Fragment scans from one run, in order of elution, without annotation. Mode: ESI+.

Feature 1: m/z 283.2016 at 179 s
70.0655 26
82.0652 99
84.0809 100
98.0600 10
112.0867 19
130.0860 25
147.0439 29
148.0474 42
154.1226 10
156.1385 7
166.1234 5
192.1750 5
202.1582 11
219.1847 35
237.1958 67
268.0432 4
283.2032 62

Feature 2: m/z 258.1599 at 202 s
79.0570 6
101.9714 6
197.9317 7
214.0966 11
223.1360 6
229.1205 23
230.1668 7
245.8637 6
258.1596 100

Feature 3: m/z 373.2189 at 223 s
55.9342 3
64.0342 3
115.0365 14
117.1160 3
176.8096 3
191.0193 3
218.0788 12
220.0578 4
275.7593 4
281.1715 15
343.0472 3
373.2206 100

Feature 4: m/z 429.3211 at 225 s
62.9040 5
279.2516 5
299.6975 6
408.2771 5
429.3190 100

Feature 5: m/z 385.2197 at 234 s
79.0750 6
80.0534 5
115.0367 13
181.9873 5
232.0620 6
293.1732 10
385.2202 100

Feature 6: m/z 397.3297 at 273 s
91.0548 1
98.0963 2
133.1007 1
135.1160 1
255.2124 1
299.2388 1
306.1250 1
361.8089 1
379.2984 1
387.3569 1
397.3290 100

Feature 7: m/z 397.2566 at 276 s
98.0968 7
99.0803 7
107.0854 12
143.0855 8
145.1010 10
147.1162 6
159.1163 9
165.1283 6
187.0952 6
187.1471 6
253.1943 7
259.8855 5
271.2052 10
273.9110 5
323.2362 10
379.2557 5
379.3012 15
397.2554 100

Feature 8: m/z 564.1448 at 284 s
150.9652 7
446.1195 13
505.1300 51
564.1453 100

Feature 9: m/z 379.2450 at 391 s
71.0859 7
81.0699 8
95.0853 9
155.0102 24
253.1417 24
365.7388 7
379.2412 100

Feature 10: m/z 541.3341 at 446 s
79.9562 6
198.9743 100
284.2672 8
341.3250 14
449.2390 47

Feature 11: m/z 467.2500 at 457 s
50.9082 3
62.9822 39
81.0933 4
113.1250 5
124.9377 28
141.9395 7
161.0337 4
170.9796 28
186.9030 4
211.0111 6
222.8773 4
421.2083 69
467.2507 100

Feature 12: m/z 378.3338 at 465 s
92.8775 5
109.0702 5
111.9861 5
119.0855 9
317.6708 5
378.3336 100

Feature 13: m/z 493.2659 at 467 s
62.9821 43
120.1254 2
124.9375 36
130.1697 2
141.9401 5
170.9793 36
211.0107 9
275.6944 3
388.9832 2
447.2235 54
493.2661 100

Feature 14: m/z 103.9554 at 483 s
58.0656 9
60.0812 4
62.9294 100

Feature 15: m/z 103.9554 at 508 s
58.0656 10
62.9294 100

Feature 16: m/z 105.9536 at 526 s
64.9276 100
65.0263 15
66.0341 8

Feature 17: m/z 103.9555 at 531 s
58.0656 4
62.9294 100

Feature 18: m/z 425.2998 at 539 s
52.0029 5
63.0596 5
75.8930 5
95.0854 12
109.1010 10
120.0711 6
121.1013 9
135.1166 7
147.1168 10
250.1032 5
295.1230 5
339.9173 5
425.2986 100

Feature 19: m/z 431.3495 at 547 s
78.0797 6
87.9865 6
90.9765 100
111.0366 6
139.0736 6
157.2041 7
158.9640 65
226.9514 41
269.3171 8
276.8680 6
324.1906 7
431.3488 69

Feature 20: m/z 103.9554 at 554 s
58.0655 7
62.9294 100

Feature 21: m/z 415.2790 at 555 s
104.9922 21
119.0854 100
415.2779 17

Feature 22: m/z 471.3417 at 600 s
104.9922 100
119.0077 18
239.7664 5
411.3204 6
471.3418 82

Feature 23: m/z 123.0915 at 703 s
61.0642 2
62.0040 2
67.0544 3
82.0651 3
83.0605 6
123.0915 100

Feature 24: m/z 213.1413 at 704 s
59.0299 4
90.9955 5
109.9308 5
129.0477 21
145.0428 38
147.0222 8
195.1312 21
197.1108 13
213.1416 100

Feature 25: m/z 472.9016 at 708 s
64.9777 100
200.9521 91
217.8199 4

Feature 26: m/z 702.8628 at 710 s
90.9766 48
158.9639 51
226.9514 100
362.9267 13

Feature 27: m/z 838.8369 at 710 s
90.9765 39
91.8645 5
113.8989 4
114.9565 5
116.1559 4
158.9640 52
226.9310 8
226.9514 100
228.1448 5
245.1944 6
294.9410 5
362.9264 20
429.8156 5
430.9129 9
433.1966 5
620.0099 5
731.5052 5

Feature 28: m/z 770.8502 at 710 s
70.0303 4
90.9767 49
91.8643 4
137.0486 4
158.9638 57
185.1555 5
210.9033 4
226.9513 100
362.9263 17
430.9119 7
521.3392 5
538.4343 5
685.1860 6

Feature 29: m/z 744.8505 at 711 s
64.9777 43
90.9767 9
200.9521 100
336.9266 30
381.7944 7
404.9146 7
708.9350 8

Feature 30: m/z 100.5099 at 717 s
57.9352 30
58.9431 13
59.0608 11
59.9306 100
72.9373 15
75.9455 14
89.0019 35
90.9476 6
93.9559 10
98.0072 18

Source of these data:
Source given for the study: environmental samples
Mass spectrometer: Q Exactive
Method: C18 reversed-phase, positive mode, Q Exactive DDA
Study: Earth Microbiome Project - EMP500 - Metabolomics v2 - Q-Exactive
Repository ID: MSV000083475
